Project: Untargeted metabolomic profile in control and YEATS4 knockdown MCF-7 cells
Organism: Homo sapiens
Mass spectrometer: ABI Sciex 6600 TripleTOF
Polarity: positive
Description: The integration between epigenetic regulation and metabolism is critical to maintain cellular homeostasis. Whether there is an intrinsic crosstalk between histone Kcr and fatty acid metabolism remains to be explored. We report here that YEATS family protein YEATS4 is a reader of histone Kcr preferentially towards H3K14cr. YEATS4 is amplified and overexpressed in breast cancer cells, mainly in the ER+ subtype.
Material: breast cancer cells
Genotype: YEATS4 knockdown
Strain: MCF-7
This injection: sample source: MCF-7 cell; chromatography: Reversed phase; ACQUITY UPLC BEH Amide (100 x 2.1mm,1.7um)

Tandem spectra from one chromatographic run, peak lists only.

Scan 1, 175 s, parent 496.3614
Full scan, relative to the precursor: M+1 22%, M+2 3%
strong (>30%): 104.110 184.080 496.361
medium (5-30%): 478.346
weak (<5%): 86.098 313.289

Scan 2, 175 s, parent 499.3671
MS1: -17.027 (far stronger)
strong (>30%): 104.110 184.080 496.361
medium (5-30%): 86.098 478.342 499.362
weak (<5%): 105.115 185.083 186.088 258.119 313.279

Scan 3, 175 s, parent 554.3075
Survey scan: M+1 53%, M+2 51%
strong (>30%): 104.112
medium (5-30%): 242.027 457.231 496.267 499.381 518.268 536.284
weak (<5%): 51.964 56.952 86.101 136.065 179.043 181.052 184.088 240.106 244.031 267.170 334.700 338.076 340.058 348.289 391.065 431.317 432.222 436.138 446.067 458.238 475.231

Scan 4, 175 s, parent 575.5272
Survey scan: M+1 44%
strong (>30%): 575.520
medium (5-30%): 81.075 83.089 95.089 111.119 135.122 237.230 262.058 265.262
weak (<5%): 41.956 57.073 67.056 69.070 85.069 97.101 104.113 105.118 107.088 109.103 113.092 121.108 123.113 125.136 137.137 149.140 219.215 263.065 314.287

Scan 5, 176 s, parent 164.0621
strong (>30%): 92.028 119.040 121.053 164.063
medium (5-30%): 40.979 43.033 43.964 45.032 45.996 50.080 50.925 62.032 64.971 66.050 67.014 68.030 69.046 72.922 73.044 94.053 96.055 113.859 115.942 117.116 119.902 136.068 147.036 147.163

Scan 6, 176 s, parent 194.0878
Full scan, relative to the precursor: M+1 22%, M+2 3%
strong (>30%): 91.057
medium (5-30%): 76.042

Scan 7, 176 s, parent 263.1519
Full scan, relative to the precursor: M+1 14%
strong (>30%): 56.052 86.097 91.061 104.057
medium (5-30%): 44.050 61.012 69.070 110.024 113.109 115.028 131.855 132.012 133.038 136.065 150.060 154.056 154.915 158.074 158.867 160.802 166.182 167.940 190.157 199.111 222.081 232.038 235.092 245.089

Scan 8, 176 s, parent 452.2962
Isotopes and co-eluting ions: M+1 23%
strong (>30%): 311.273
medium (5-30%): 44.050 135.121
weak (<5%): 55.053 62.060 67.054 81.069 83.087 95.090 97.103 111.121 121.107 219.219 237.230 280.271

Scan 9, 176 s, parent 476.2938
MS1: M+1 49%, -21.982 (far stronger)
strong (>30%): 311.263 433.249
medium (5-30%): 86.104 135.124 163.018 195.007 313.287 415.245 417.269
weak (<5%): 55.918 57.033 62.063 69.071 73.030 97.106 104.090 120.974 136.063 146.004 164.018 182.012 229.093 268.184 280.283 295.118 308.191 309.057 315.063

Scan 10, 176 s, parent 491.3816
strong (>30%): 184.081 433.243
medium (5-30%): 86.097 125.008 132.028 290.757 290.877 291.287 291.952 296.264 297.807 299.716 299.891 304.980 307.708 308.161 308.334 310.953 321.076 336.755 340.095 341.870 342.939 343.968 344.387 412.007 415.236 476.338

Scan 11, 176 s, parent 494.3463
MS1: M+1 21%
strong (>30%): 104.110 184.081 494.344
medium (5-30%): 476.335
weak (<5%): 86.099 311.273

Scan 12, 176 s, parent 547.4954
strong (>30%): 104.110 184.081 494.344
medium (5-30%): 86.099 311.270 476.329 547.489
weak (<5%): 60.084 125.006 166.068 258.122 262.065 353.317 417.266

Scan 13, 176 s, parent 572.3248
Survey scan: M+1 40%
strong (>30%): 262.059 572.325
medium (5-30%): 86.100 104.109 136.068 311.268 362.086 547.495 554.313
weak (<5%): 83.068 87.882 182.101 182.950 202.983 217.895 233.292 244.051 266.092 324.763 344.072 404.866 406.069 409.378 411.308 476.319 514.244 536.017 547.321

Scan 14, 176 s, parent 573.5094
strong (>30%): 53.043 84.036 86.097 99.946 104.109 136.062 169.064 182.173 218.265 262.072 263.067 275.887 311.278 351.299 352.409 352.654 354.658 361.813 362.094 367.252 367.365 370.385 373.328 373.926 412.298 412.440 412.740 481.317

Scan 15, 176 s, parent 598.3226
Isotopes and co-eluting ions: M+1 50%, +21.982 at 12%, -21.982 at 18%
strong (>30%): 86.097 136.065 166.066 344.085 362.094 573.334
medium (5-30%): 104.112 137.072 200.110 266.103 269.239 272.329 306.038 311.265 312.270 313.277 418.893 434.156 435.809 439.037 441.428 479.681 537.160 540.272 545.222 556.440 573.522 580.395

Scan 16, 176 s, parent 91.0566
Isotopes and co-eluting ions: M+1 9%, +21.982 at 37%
strong (>30%): 63.025 65.044 81.949 86.919
medium (5-30%): 44.028 44.931 49.993 52.898 54.011 55.055 57.034 61.071 62.016 66.078 72.937 80.920 85.870 88.104

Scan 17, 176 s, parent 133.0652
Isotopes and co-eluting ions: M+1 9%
strong (>30%): 74.934
medium (5-30%): 40.064 41.040 41.964 42.909 44.013 44.981 48.973 50.978 56.043 58.923 61.015 64.998 69.925 74.032 78.021 80.922 82.105 82.972 84.053 87.069 91.057 91.882 92.943 93.931 94.084 97.862 97.969

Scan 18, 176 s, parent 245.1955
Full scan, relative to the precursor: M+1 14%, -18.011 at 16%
strong (>30%): 86.100 113.038
medium (5-30%): 41.040 44.049 65.002 67.061 67.979 69.072 70.030 71.018 74.037 74.983 80.050 96.012 126.987 128.122 130.065 132.106 134.972 136.063 138.147 142.035 152.100 158.080 160.916 169.172 172.792 176.217

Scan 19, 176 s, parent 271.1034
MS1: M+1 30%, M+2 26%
strong (>30%): 122.027 136.063 139.060
medium (5-30%): 43.018 66.015 81.071 85.030 86.102 113.040 123.093 125.955 137.077 185.083 188.834 189.155 192.898 193.087 194.841 196.904 199.008 199.158 204.077 207.960 208.062 209.825 210.024 210.208 251.196

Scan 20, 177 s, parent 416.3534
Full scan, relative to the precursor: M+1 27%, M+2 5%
strong (>30%): 85.030 136.067 416.348
medium (5-30%): 60.087 65.046 70.068 71.089 82.069 89.060 96.930 111.049 111.937 129.058 139.053 145.063 177.977 237.230 243.102 249.280 252.139 252.794 255.197 255.893 256.271 257.046 261.190 261.956 357.261

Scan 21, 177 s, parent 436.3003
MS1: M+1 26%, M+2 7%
strong (>30%): 44.050 155.013 184.082 313.294 416.354
medium (5-30%): 88.957 116.841 127.912 136.042 144.884 204.135 253.147 270.955 271.895 272.106 276.926 277.113 282.131 282.924 284.733 286.972 288.192 289.740 302.217 366.993 376.261 393.130 431.694

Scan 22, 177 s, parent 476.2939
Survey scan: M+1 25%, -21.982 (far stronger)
strong (>30%): 313.284 433.246 476.298
medium (5-30%): 44.048 86.105 104.850 106.038 120.911 136.070 139.925 141.046 146.002 170.043 194.080 195.011 226.778 244.111 300.922 301.890 302.269 305.031 335.284 353.277 369.094 415.254 428.186 429.516 458.271

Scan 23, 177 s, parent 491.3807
strong (>30%): 184.079
medium (5-30%): 433.255 448.266 476.338
weak (<5%): 86.100 94.045 154.017 183.873 220.046 310.356 310.698 311.310 312.372 313.282 316.914 317.309 318.096 318.206 320.062 321.025 329.404 357.190 424.228 425.337 431.183 432.232 438.321 476.540

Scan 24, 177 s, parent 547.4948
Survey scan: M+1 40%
strong (>30%): 547.489
medium (5-30%): 55.060 81.078 83.091 93.067 95.093 97.104 104.109 105.101 111.116 121.109 137.136 149.128 184.086 191.188 204.198 209.194 222.129 237.236 262.063 263.065 265.269 285.989 291.786 305.154 385.772 425.749 436.203

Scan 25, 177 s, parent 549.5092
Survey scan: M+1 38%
strong (>30%): 549.510
medium (5-30%): 67.057 71.085 83.088 93.071 97.101 111.121 127.147 135.121 149.137 219.219 237.228 239.247 547.502
weak (<5%): 55.056 57.071 69.072 81.079 86.099 95.076 109.105 121.112 123.124 137.134 163.147 168.017 187.130 191.841

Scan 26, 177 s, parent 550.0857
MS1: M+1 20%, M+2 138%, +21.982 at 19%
strong (>30%): 184.079 281.067 440.215 488.148 489.158
medium (5-30%): 57.073 67.057 69.078 71.089 81.075 95.094 104.105 107.093 109.099 121.102 147.152 149.918 219.210 237.096 237.234 258.065 381.033 416.176 444.078 478.724 491.265 492.268 496.496

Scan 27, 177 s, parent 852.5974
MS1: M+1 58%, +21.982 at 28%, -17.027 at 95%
strong (>30%): 575.527
medium (5-30%): 125.001 181.179 191.186 235.931 405.370 468.451 489.167 549.510 550.521 573.310 574.917 577.501 580.307 583.205 587.265 587.769 587.960 588.959 589.122 590.515 592.631 592.819 596.929 667.573 746.169 770.031 827.067

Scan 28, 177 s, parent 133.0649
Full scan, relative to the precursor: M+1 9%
strong (>30%): 74.934 75.931
medium (5-30%): 42.031 45.068 48.005 48.955 51.902 61.039 61.917 72.024 73.940 87.063 90.902 93.077 98.016 98.137 99.853 109.930 115.969 116.143 121.836

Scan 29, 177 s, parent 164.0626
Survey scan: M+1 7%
strong (>30%): 119.037 121.056
medium (5-30%): 69.044 92.027 94.045 96.056 147.040 164.063
weak (<5%): 40.018 43.031 43.915 47.055 50.983 53.040 53.992 57.979 58.906 60.992 63.026 64.019 65.013 67.035 68.024 74.940 98.934 118.055 135.034 137.050

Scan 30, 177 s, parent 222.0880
strong (>30%): 56.051 61.011 104.054 110.061 174.084
medium (5-30%): 72.047 74.026 80.052 84.047 87.029 98.977 102.060 115.066 118.073 119.074 121.051 128.076 129.073 130.056 133.038 150.053 156.075 158.103 176.120
weak (<5%): 43.018 44.049 45.033 55.021

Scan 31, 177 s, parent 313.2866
strong (>30%): 49.053 56.052 61.015 69.071 71.091 84.049 87.035 91.055 95.085 98.038 102.019 104.053 110.064 114.034 123.112 128.077 130.048 137.076 149.035 150.035 158.085 174.078 180.073 181.093 208.128 263.754
medium (5-30%): 206.140 206.817

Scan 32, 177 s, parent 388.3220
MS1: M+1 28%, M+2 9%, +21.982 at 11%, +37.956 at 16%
strong (>30%): 57.071 83.052 85.032 111.043 129.059 136.065 388.324
medium (5-30%): 41.039 49.014 49.927 60.084 69.069 71.094 78.890 101.073 109.083 121.087 133.078 144.105 145.056 147.067 149.130 170.186 184.201 202.958 289.149 311.233 321.773

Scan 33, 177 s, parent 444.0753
strong (>30%): 86.053 87.107 123.121 135.122 146.111 177.069 193.235 195.162 232.187 280.224 281.911 288.196 289.331 291.954 298.984 299.879 306.097 309.319 311.243 313.336 314.198 314.766 315.886 317.169 319.350 381.376 388.326 417.717

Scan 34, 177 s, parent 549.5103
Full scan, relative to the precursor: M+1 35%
strong (>30%): 184.077 341.319 549.503
medium (5-30%): 67.056 83.088 95.089 104.112 109.105 163.152 223.814 310.328 421.283 464.338 482.337
weak (<5%): 62.067 69.073 69.985 71.017 73.044 93.074 121.115 123.126 125.000 135.119 149.131 155.017 181.902 216.069

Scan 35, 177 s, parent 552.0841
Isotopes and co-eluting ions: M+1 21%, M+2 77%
strong (>30%): 177.048 179.043 336.056 391.065 411.772 431.203 446.070 491.168 549.516
medium (5-30%): 73.037 76.957 104.113 166.006 184.082 225.062 255.819 258.027 272.025 276.952 283.052 284.062 338.061 340.069 355.078 420.053 442.098 450.065 451.058

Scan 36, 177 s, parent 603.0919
strong (>30%): 60.960 80.997 92.983 93.127 106.029 121.108 174.874 187.200 205.183 236.845 265.267 271.187 304.884 338.066 369.887 370.829 372.007 373.996 393.411 464.514 481.193 495.685 511.596 511.796 514.203 543.176 572.883 599.455

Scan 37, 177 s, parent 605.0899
strong (>30%): 66.966 90.874 128.927 155.125 184.069 266.261 303.036 322.230 325.290 339.696 365.723 390.173 395.395 409.992 450.817 451.213 452.935 454.833 456.207 457.069 482.285 523.502 538.665 541.863 544.107 560.408 599.692 603.570

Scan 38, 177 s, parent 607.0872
strong (>30%): 45.940 48.043 56.986 94.923 97.862 163.801 167.151 184.075 204.917 323.672 346.801 370.220 423.227 434.276 441.298 442.258 443.092 443.308 443.758 444.495 446.375 447.023 449.275 450.366 472.352 480.700 495.697 526.884

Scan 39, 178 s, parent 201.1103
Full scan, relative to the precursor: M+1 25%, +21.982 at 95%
strong (>30%): 45.917 48.925 56.053 63.002 65.895 69.049 70.005 72.039 76.936 78.906 80.952 82.946 99.984 132.088 132.884 133.153 135.112 137.025 139.855 143.847 143.963 148.838 149.152 152.884 155.917 156.066 157.153 159.106

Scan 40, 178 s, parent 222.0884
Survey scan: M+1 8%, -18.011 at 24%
strong (>30%): 56.051 61.013 104.057 110.062 128.074
medium (5-30%): 72.046 74.026 84.047 87.029 98.979 102.057 130.054 133.036 174.078
weak (<5%): 44.016 45.034 55.019 75.026 101.064 143.084 150.068 156.070 158.096 176.112

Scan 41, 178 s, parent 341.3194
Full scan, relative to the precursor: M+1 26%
strong (>30%): 56.051 57.031 61.011 96.065 102.057 104.059 110.064 133.031 174.087 211.262 278.165 322.258
medium (5-30%): 213.072 215.250 217.021 217.860 218.146 220.046 220.899 221.097 222.829 223.787 225.014 225.244 226.818 227.261 228.100 230.879

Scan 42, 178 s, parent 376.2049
strong (>30%): 56.053 86.102 104.054 229.152
medium (5-30%): 118.919 245.139 246.194 249.788 250.315 250.869 251.152 252.948 255.779 258.176 258.928 261.117 262.172 265.979 266.773 268.080 271.759 272.756 274.877 277.296 283.083 285.148 289.056 350.888

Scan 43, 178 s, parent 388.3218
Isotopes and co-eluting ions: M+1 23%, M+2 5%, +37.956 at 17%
strong (>30%): 85.031 129.054
medium (5-30%): 57.069 60.082 67.041 71.094 83.064 86.097 101.063 103.046 111.046 116.075 121.146 136.076 145.056 147.072 170.140 205.239 209.194 213.236 244.170 247.115 269.145 308.065 311.240 324.107 329.240 376.283

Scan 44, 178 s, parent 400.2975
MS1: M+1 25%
strong (>30%): 87.061 133.067
medium (5-30%): 57.070 71.088 74.030 83.089 85.029 111.051 120.084 129.059 173.062 211.219 240.239 242.994 246.730 250.082 250.827 251.071 254.797 270.863 272.067 279.775 299.030 344.351 358.088 359.054 386.694 388.329

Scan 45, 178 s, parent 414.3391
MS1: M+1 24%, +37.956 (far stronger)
strong (>30%): 60.080 85.031 103.043 123.120 136.065
medium (5-30%): 51.920 137.053 145.054 184.970 223.812 226.215 237.882 238.936 240.048 240.244 240.758 240.954 242.731 243.292 247.745 247.875 248.721 249.835 250.064 250.286 269.161 270.222 272.164

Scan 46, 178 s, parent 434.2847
strong (>30%): 46.023 86.098 99.044 254.766 254.874 255.255 255.810 256.931 264.869 265.326 269.149 270.789 273.199 274.066 278.230 279.134 280.699 282.693 295.741 299.798 301.092 301.968 304.889 324.276 364.059 369.271 382.725 414.340

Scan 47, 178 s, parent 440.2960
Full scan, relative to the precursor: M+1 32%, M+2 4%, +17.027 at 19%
strong (>30%): 184.084 299.271
medium (5-30%): 44.056 51.077 51.974 57.070 98.987 102.935 139.141 144.870 233.841 248.285 253.026 264.917 268.274 274.322 304.702 305.672 314.871 315.135 315.262 317.141 324.704 330.141 345.400 378.183 412.180 427.488

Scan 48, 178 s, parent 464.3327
strong (>30%): 71.085 82.981 120.021 149.049 183.054 184.082 216.909 299.259 299.996 323.275 329.661 331.401 334.265 337.025 337.950 338.898 339.836 341.036 341.852 342.031 343.030 343.709 344.353 379.011 405.398 430.949 431.119 437.824

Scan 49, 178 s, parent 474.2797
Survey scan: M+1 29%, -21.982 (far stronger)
strong (>30%): 431.227
medium (5-30%): 61.890 76.096 91.871 107.875 112.115 116.010 139.968 142.022 146.004 170.035 188.230 193.030 212.935 224.829 231.173 245.212 247.061 298.056 311.265 316.169 331.371 341.911 361.732 374.352 377.418 378.133 380.046

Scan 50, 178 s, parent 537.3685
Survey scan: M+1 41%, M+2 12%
strong (>30%): 184.086 281.067 282.062 504.131
medium (5-30%): 64.933 91.046 101.073 122.870 125.003 147.076 148.071 152.074 184.911 199.954 200.227 207.041 244.029 326.975 327.977 331.926 342.020 413.180 415.061 416.044 419.500 430.509 431.230 432.713

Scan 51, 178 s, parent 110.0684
strong (>30%): 54.045 82.073
medium (5-30%): 47.039 48.964 49.954 52.030 55.893 56.051 57.087 58.075 58.990 61.047 62.917 64.026 65.939 67.017 68.917 75.107 78.053 81.018 83.064 87.012 89.037 89.991 91.024 91.981 93.056 94.890
